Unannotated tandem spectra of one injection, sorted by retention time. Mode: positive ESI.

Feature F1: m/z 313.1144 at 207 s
70.0291:3 93.0417:3 110.0446:3 132.0550:4 136.0475:4 156.0538:6 170.0436:4 188.0546:4 201.0818:3 209.0604:75 210.0578:3 213.0547:45 222.0730:3 265.0769:3 295.0972:6 296.0983:3 313.1150:100

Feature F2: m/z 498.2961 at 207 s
70.0302:19 72.0464:15 84.0116:15 86.0641:25 101.0414:15 116.0428:74 120.0534:54 126.0281:14 130.0233:18 147.0518:18 167.0949:13 169.1115:19 171.1276:93 195.0940:25 197.1093:32 199.1249:90 200.1279:12 217.1152:27 226.1017:33 227.0867:36 242.1343:11 245.1130:41 296.1842:25 298.2005:11 314.1740:13 342.1717:100 343.1762:28 358.2036:21 395.2568:19 427.2646:34 441.2450:12 455.2604:60 456.2633:22 472.2867:16 486.2668:12 492.3145:13

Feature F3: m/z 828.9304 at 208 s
115.0587:5 147.0524:3 198.1050:3 209.0742:5 226.1019:18 244.1139:28 245.1154:5 296.1489:3 323.1610:7 341.1725:100 342.1751:19 343.1771:3 395.2227:7 406.2021:7 408.2542:3 434.1983:21 435.2011:5 436.2502:7 488.2470:5 526.2669:12 527.2706:4 531.2539:8 616.3456:6 644.3407:10 645.3444:10 646.3467:3 673.3391:23 674.3422:11 675.3427:4

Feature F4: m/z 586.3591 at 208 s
70.0302:10 86.0640:7 183.1287:37 184.1321:5 211.1261:48 212.1290:8 217.1160:4 245.1129:4 263.1248:100 264.1279:21 306.2057:5 324.2177:10 376.2151:6 586.3577:10

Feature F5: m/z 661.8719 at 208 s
70.0302:9 86.0643:7 101.0406:3 120.0528:6 148.0354:3 169.1126:3 183.1286:7 197.1096:7 199.0884:4 209.0748:4 229.1378:6 245.0979:100 246.1008:15 263.1257:9 296.1858:5 297.1749:4 298.1651:11 342.1725:9 345.7033:4 355.1513:5 360.1834:10 361.1864:3 369.2410:3 395.2598:4 397.2372:17 398.2426:5 427.2659:4 455.2619:10 456.2629:3 468.3145:3 472.2898:4 496.3087:18 497.3130:5 583.3237:19 584.3235:8 593.3643:4

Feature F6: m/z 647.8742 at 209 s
70.0302:8 120.0535:3 169.1116:4 183.1287:9 195.0938:4 197.1094:6 211.1261:12 229.1391:8 230.0979:4 263.1254:57 264.1278:11 296.1856:5 312.1806:5 360.1834:100 361.1864:25 362.1896:4 440.2457:7 523.2869:7 524.2839:3 541.2961:13 542.2943:4

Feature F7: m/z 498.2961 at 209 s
70.0303:34 72.0460:20 84.0121:16 86.0644:36 116.0426:62 120.0532:100 130.0234:19 147.0526:28 169.1117:42 171.1279:73 195.0925:19 197.1089:38 199.1252:67 217.1160:34 226.1013:26 227.0860:41 245.1140:37 296.1855:33 314.1735:18 323.1555:14 342.1735:77 343.1754:20 358.2043:18 358.6593:21 371.6662:15 380.6743:15 395.2595:28 396.6930:15 407.1871:48 420.1997:15 427.2656:31 429.2011:87 429.7034:18 455.2622:57 480.7234:20 492.3167:20

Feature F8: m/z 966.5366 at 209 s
263.1254:15 360.1834:100 361.1866:22 362.1890:3 381.2065:5 409.2023:17 410.2054:4 459.2560:4 480.2785:5 508.2742:21 509.2772:6 607.3450:9 608.3483:3

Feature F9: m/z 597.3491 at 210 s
70.0301:14 84.0117:12 86.0641:30 101.0409:17 116.0426:62 120.0530:15 169.1115:10 197.1091:20 199.0885:15 226.1019:45 227.0862:49 242.1338:23 245.1135:11 296.1847:21 297.1750:31 297.6751:12 298.1652:49 299.1669:9 342.1718:50 343.1750:12 345.7026:16 369.2423:14 395.2575:12 397.2379:77 398.2418:20 427.2649:18 455.2610:36 456.2649:12 468.3131:14 478.2990:13 496.3093:100 497.3131:29 583.3226:31 584.3274:11 593.3651:26 594.3666:11

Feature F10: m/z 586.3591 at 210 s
70.0303:13 86.0641:7 120.0531:4 183.1288:35 184.1326:5 211.1261:49 212.1283:6 263.1250:100 264.1279:20 306.2071:4 324.2176:9 376.2157:4 586.3574:8

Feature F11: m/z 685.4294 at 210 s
70.0302:15 86.0642:27 169.1122:6 183.1288:83 184.1318:11 185.1442:40 211.1262:100 212.1295:12 213.1418:17 217.1160:31 227.1584:7 229.1382:12 231.1539:57 232.1575:8 245.1131:55 246.1160:10 324.2178:41 325.2211:9 342.1720:21 358.2034:6 404.7201:12 427.2649:9 441.3018:58 442.3052:16 455.2609:23 456.2629:7 461.2648:10 461.7661:6 462.2700:8 510.8000:24 511.3010:17 511.8018:6 567.3436:10 567.8451:9 568.3475:14 685.4292:25

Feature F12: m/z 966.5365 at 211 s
263.1252:16 360.1834:100 361.1865:23 362.1890:3 381.2061:6 409.2022:18 410.2055:4 459.2553:3 480.2782:5 508.2740:22 509.2769:6 607.3447:8 608.3477:3

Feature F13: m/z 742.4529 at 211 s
70.0302:6 86.0644:7 120.0534:9 127.0602:19 155.0584:51 183.1289:79 184.1316:9 211.1263:100 212.1292:14 217.1160:13 223.1275:7 227.1586:7 231.1542:35 245.1134:14 274.1416:10 284.1267:25 302.1385:24 324.2181:45 325.2207:10 358.2040:6 370.2048:12 371.2014:17 399.1960:30 400.1993:8 441.3022:88 442.3054:27 484.2888:27 485.2911:9 512.2839:30 513.2875:11 588.3745:6 597.3756:18 598.3784:8 625.3709:33 626.3738:15 742.4523:36

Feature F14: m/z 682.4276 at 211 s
70.0303:16 86.0643:49 183.1288:49 185.1445:84 211.1263:70 213.1421:44 229.1382:45 231.1539:100 232.1575:14 245.1133:19 324.2178:34 404.7203:31 405.2215:15 441.3020:62 442.3048:15 447.2666:13 448.2741:13 455.2603:15 461.2654:33 461.7655:20 462.2716:26 462.7737:14 496.8028:15 510.8000:88 511.3018:58 511.8025:21 517.8080:18 518.3086:12 553.3457:21 553.8475:17 567.3432:52 567.8447:40 568.3464:24 623.8864:27 624.3883:25 682.4278:17

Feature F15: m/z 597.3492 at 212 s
70.0297:40 84.0119:16 86.0639:60 101.0417:18 116.0428:100 120.0538:38 129.0758:17 136.0499:20 169.1123:31 183.1286:27 189.0665:28 197.1104:28 199.0901:20 217.1144:16 226.1017:37 227.0854:69 229.1361:17 242.1355:18 244.1142:15 245.1057:17 263.1241:22 296.1851:22 297.1757:19 298.1654:67 342.1715:68 345.7029:15 397.2383:68 398.2385:15 427.2617:21 455.2600:40 478.2911:22 496.3097:91 497.3102:27 583.3223:35 584.3226:15 593.3635:25

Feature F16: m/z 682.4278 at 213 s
70.0302:23 86.0642:60 183.1288:47 185.1447:96 186.1479:13 211.1264:59 213.1420:49 229.1383:44 231.1540:100 232.1571:15 245.1136:13 324.2179:29 404.7206:33 405.2221:16 441.3018:50 442.3058:14 447.2672:13 448.2740:14 461.2651:35 461.7661:19 462.2712:27 462.7733:13 496.8030:15 510.7998:86 511.3016:58 511.8039:21 517.8073:18 518.3101:13 553.3450:21 553.8470:16 567.3436:54 567.8452:42 568.3469:22 623.8865:28 624.3887:25 682.4275:17

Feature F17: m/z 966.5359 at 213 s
263.1252:16 360.1834:100 361.1864:22 362.1888:3 381.2058:6 409.2020:16 410.2057:4 459.2561:3 480.2784:5 508.2740:21 509.2774:5 607.3444:8

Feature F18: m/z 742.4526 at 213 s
70.0301:13 86.0645:9 120.0536:12 127.0604:21 155.0582:52 169.1118:33 183.1289:86 184.1328:10 189.0674:34 197.1086:9 211.1264:100 212.1292:13 217.1161:14 223.1274:8 229.1385:31 231.1541:36 245.1125:15 274.1417:9 284.1266:26 302.1386:25 324.2180:42 325.2209:10 338.1254:15 370.2050:12 371.2014:17 399.1964:28 409.2013:12 437.1967:15 441.3022:77 442.3057:23 484.2888:24 512.2839:29 597.3756:15 625.3713:29 626.3726:12 742.4509:30

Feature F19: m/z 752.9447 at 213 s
263.1253:31 264.1283:5 360.1833:100 361.1865:26 362.1894:4 459.2558:3 638.3524:4 751.4377:6

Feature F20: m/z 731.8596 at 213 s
70.0304:15 86.0642:14 166.0641:6 169.1118:100 170.1159:11 183.1289:13 197.1093:81 198.1118:8 211.1257:17 217.1156:9 226.1381:13 231.1543:28 263.1250:53 264.1285:11 310.2007:23 324.2185:10 326.1964:6 360.1832:11 367.2249:13 441.3021:15 461.2661:8 496.8017:6 510.8002:23 511.3017:11 559.3281:39 559.8292:21 560.3312:7 601.8722:8 602.3732:6 615.8715:47 616.3719:29 616.8740:10 672.4146:23 672.9155:15 673.4160:7 714.3837:7

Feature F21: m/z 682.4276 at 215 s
70.0301:24 72.0462:14 86.0640:59 169.1110:15 183.1292:65 185.1445:89 186.1481:14 197.1098:18 211.1263:83 213.1417:44 229.1386:40 231.1542:100 245.1134:27 263.1258:51 324.2189:41 340.1531:17 360.1831:93 361.1865:18 404.7205:32 441.3015:79 442.3047:16 453.2412:18 455.2594:17 461.2649:23 461.7656:15 462.2704:33 462.7725:15 510.8003:77 511.3026:44 511.8036:21 553.3475:17 567.3427:41 567.8442:33 568.3461:23 623.8885:14 624.3898:20

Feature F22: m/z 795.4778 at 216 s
70.0298:17 72.0458:11 86.0643:36 169.1121:19 183.1288:34 189.0669:16 197.1092:16 199.0890:29 209.0740:26 211.1261:41 227.0861:27 231.1541:75 280.1529:51 308.1493:24 324.2176:23 326.1605:36 393.2426:40 421.2391:25 439.2499:31 441.3014:52 442.3039:14 478.2622:20 496.2731:19 552.3188:16 566.3176:20 566.8195:14 614.8445:16 615.3446:12 623.8511:12 671.3879:13 680.3937:27 680.8959:22 736.9362:20 737.4389:20 737.9417:13 795.4766:100

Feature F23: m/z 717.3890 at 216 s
70.0302:6 86.0643:4 120.0536:4 169.1116:21 189.0670:11 197.1096:6 245.0981:100 246.1019:13 268.1884:4 292.1181:7 296.1849:6 310.1288:17 342.1719:13 355.1538:4 358.2045:4 381.2059:26 382.2093:7 395.2581:3 409.2015:57 410.2052:14 427.2651:5 455.2603:17 456.2646:4 472.2887:7 480.2765:14 481.2816:4 486.2678:5 508.2734:48 509.2757:15 555.3286:8 583.3227:50 584.3248:20 585.3282:5 607.3445:13 608.3474:6 682.3932:7

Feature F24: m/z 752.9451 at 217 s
263.1253:35 264.1286:6 360.1836:100 361.1866:25 362.1897:4 638.3517:5 751.4385:6

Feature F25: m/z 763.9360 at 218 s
70.0300:4 126.0283:3 183.1285:12 211.1257:11 263.1248:27 264.1281:5 308.1859:3 360.1832:100 361.1862:24 362.1882:3 707.3929:23 707.8936:20 708.3942:11 708.8950:4 751.4370:3 763.9349:11

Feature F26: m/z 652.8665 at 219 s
70.0301:11 86.0643:9 116.0427:37 120.0534:13 169.1118:53 195.0935:8 197.1096:17 217.1161:11 226.1019:20 227.0866:24 242.1340:11 245.1042:21 268.1890:9 292.1168:16 296.1857:15 310.1287:40 342.1717:43 343.1753:11 358.2043:9 381.2055:52 382.2088:13 409.2021:100 410.2052:24 427.2642:18 455.2608:46 456.2643:15 472.2872:14 480.2777:21 486.2682:10 508.2740:67 509.2768:21 555.3294:13 583.3229:70 584.3260:26 607.3443:20 608.3472:8

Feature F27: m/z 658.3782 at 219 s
70.0303:11 72.0459:4 86.0640:5 120.0531:12 126.0285:4 148.0365:4 169.1121:9 183.1286:8 195.0937:7 197.1093:7 211.1261:9 217.1167:8 227.0865:5 245.0988:100 246.1016:14 296.1850:4 308.1872:6 314.1761:6 342.1714:24 343.1754:7 355.1531:5 358.2044:5 367.2079:4 409.2383:5 427.2649:10 455.2612:21 456.2656:6 472.2873:11 486.2681:7 537.3012:5 555.3297:7 583.3240:37 584.3245:14 620.3412:4 638.3501:8 650.3886:5

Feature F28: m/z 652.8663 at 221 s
70.0301:18 86.0637:20 101.0406:14 116.0427:50 120.0533:22 169.1116:63 195.0932:12 197.1099:25 200.1200:10 217.1156:13 226.1012:24 227.0863:29 242.1341:11 245.1009:43 292.1173:16 296.1851:17 310.1295:37 342.1718:57 343.1753:13 358.2029:15 381.2056:57 382.2097:15 409.2018:100 410.2039:23 427.2642:22 455.2604:56 456.2648:17 472.2872:21 480.2775:26 486.2663:10 508.2729:65 509.2776:23 555.3322:11 583.3225:77 584.3233:29 607.3445:18

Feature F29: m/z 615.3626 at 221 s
70.0302:35 84.0122:19 86.0643:27 101.0409:14 116.0431:82 120.0536:46 126.0287:20 167.0959:13 169.1116:30 183.1289:30 195.0943:27 197.1093:23 211.1258:34 217.1158:35 226.1021:35 227.0862:50 242.1341:20 245.1132:51 296.1857:16 308.1866:23 314.1754:24 342.1726:100 343.1755:22 358.2036:15 409.2378:19 421.2764:13 427.2648:36 428.2662:13 455.2611:73 456.2635:27 472.2876:29 486.2670:15 537.3026:19 555.3301:16 583.3224:77 584.3246:39

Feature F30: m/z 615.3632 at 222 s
70.0302:31 72.0455:19 84.0115:13 86.0645:27 101.0409:19 116.0430:74 120.0532:50 126.0289:19 167.0966:12 169.1124:27 183.1290:29 195.0939:36 197.1090:25 211.1262:32 217.1161:26 226.1031:23 227.0848:37 242.1351:12 245.1138:31 296.1840:18 308.1841:27 314.1749:29 342.1718:100 343.1759:25 358.2039:19 409.2380:18 415.7351:12 427.2647:29 455.2603:73 456.2634:24 472.2890:24 486.2680:16 537.3039:19 555.3294:12 583.3222:75 584.3254:31

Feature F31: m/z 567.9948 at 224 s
70.0299:24 72.0464:6 86.0641:29 118.0587:14 155.0582:8 167.0587:5 169.1121:100 170.1147:11 183.1289:17 195.0572:7 197.1089:29 211.1256:9 213.0689:7 231.1542:28 241.0656:11 310.2029:7 338.1248:48 339.1268:11 367.2250:6 388.7365:9 390.7225:6 404.7202:12 409.2013:32 410.2060:8 437.1983:38 438.2036:11 447.2659:5 461.2634:9 461.7662:5 496.8007:7 510.8008:20 511.3022:14 511.8023:7 550.2843:9 559.3264:7 559.8322:5

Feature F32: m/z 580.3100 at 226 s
70.0301:50 72.0456:15 86.0640:67 118.0590:24 167.0586:26 169.1119:100 183.1286:19 195.0580:23 197.1096:24 213.0690:22 231.1535:51 241.0679:17 263.1247:24 338.1267:19 409.2003:15 424.2078:32 433.8707:18 500.2828:19

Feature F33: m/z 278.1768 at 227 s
84.0484:6 91.0229:44 92.0260:4 103.0245:6 105.0405:50 106.0440:5 115.0263:13 117.0421:65 118.0457:6 129.0438:21 141.0448:9 153.0466:5 155.0621:39 156.0654:6 178.0566:29 179.0643:36 180.0683:6 190.0579:7 191.0657:100 192.0714:28 193.0807:15 202.0590:3 203.0671:32 204.0743:34 205.0823:55 206.0859:7 207.0970:4 217.0836:13 218.0915:69 219.0951:11 231.1009:5 233.1159:71 234.1196:10 278.1770:31

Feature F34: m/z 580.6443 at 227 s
70.0299:49 84.0119:18 86.0640:62 110.0430:15 118.0583:22 167.0596:17 169.1117:100 183.1284:16 195.0567:25 197.1084:31 213.0687:24 231.1534:29 241.0675:17 263.1247:41 338.1255:23 409.1999:15 424.2043:32 499.2409:16 500.2825:15 514.2693:19

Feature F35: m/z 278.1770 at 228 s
84.0484:5 91.0228:44 103.0249:5 105.0404:50 106.0436:3 115.0264:15 117.0420:62 118.0458:6 128.0357:4 129.0431:22 141.0453:11 153.0464:5 155.0620:37 156.0662:5 178.0565:30 179.0644:35 180.0673:4 190.0576:6 191.0657:100 192.0714:25 193.0804:15 203.0668:30 204.0744:32 205.0824:57 206.0850:8 207.0976:5 216.0761:3 217.0834:12 218.0916:67 219.0947:13 231.1011:4 233.1160:70 234.1190:11 278.1769:32

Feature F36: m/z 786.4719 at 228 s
70.0297:17 86.0640:45 183.1286:50 185.1445:14 189.0659:9 209.0728:11 211.1264:60 212.1294:9 229.1390:8 231.1539:100 232.1574:16 280.1513:28 308.1503:17 324.2170:27 360.1832:10 393.2427:49 394.2465:11 421.2384:39 441.3013:63 442.3073:18 478.2619:40 479.2639:13 552.3203:25 552.8211:18 566.3190:26 566.8183:22 567.3238:11 614.8433:27 615.3458:19 615.8502:10 626.3766:8 671.3856:16 671.8896:14 683.3994:11 711.3979:10 728.4329:9

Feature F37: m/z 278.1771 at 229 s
84.0480:6 91.0228:48 92.0258:4 103.0243:7 105.0403:53 106.0442:5 115.0259:15 117.0422:63 118.0452:6 128.0357:4 129.0432:23 141.0451:8 153.0462:5 154.0526:3 155.0617:36 156.0662:4 165.0477:3 178.0567:30 179.0639:36 180.0685:5 190.0577:9 191.0656:100 192.0716:25 193.0807:14 203.0670:36 204.0738:37 205.0824:54 206.0861:8 216.0744:4 217.0827:14 218.0912:63 219.0952:10 231.1002:5 233.1161:64 234.1191:9 278.1772:28

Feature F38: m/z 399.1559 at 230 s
70.0310:3 129.0771:5 195.0434:18 209.0600:63 210.0623:6 213.0557:54 214.0578:6 295.1032:100 296.1063:19 299.0968:35 300.1030:8 399.1553:89

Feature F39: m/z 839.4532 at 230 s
86.0643:5 120.0536:5 169.1115:21 189.0671:5 197.1094:7 199.0884:6 227.0863:22 263.1279:15 268.1900:6 296.1852:7 310.1299:15 340.1783:10 341.1785:5 342.1719:10 360.1828:8 381.2053:33 382.2089:8 409.2021:82 410.2056:20 437.2006:5 455.2604:12 480.2768:21 481.2810:6 489.2334:32 490.2363:7 508.2733:100 509.2759:28 510.2795:5 555.3249:5 583.3234:49 584.3246:18 607.3442:41 608.3474:15 682.3916:6 809.4213:10 810.4293:5

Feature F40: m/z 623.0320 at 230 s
125.9648:4 189.0674:9 269.9232:4 289.9311:7 290.9144:4 291.9273:4 329.9474:4 331.9442:12 333.9393:4 351.9513:9 353.9469:5 373.9558:4 393.9637:22 413.9713:15 415.9655:13 455.9835:19 457.9775:7 475.9899:23 477.9854:37 478.9814:4 540.0043:100 541.0067:10 558.0153:33 623.0309:85

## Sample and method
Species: Bacillus sp.
Mass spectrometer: impact HD
Medium: TSB
Material: culture extract of skin isolate
Setting: human skin isolate
Extract: SPE HLB, 100% MeOH elution
Data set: Human Skin Microbiome Isolates
Keywords: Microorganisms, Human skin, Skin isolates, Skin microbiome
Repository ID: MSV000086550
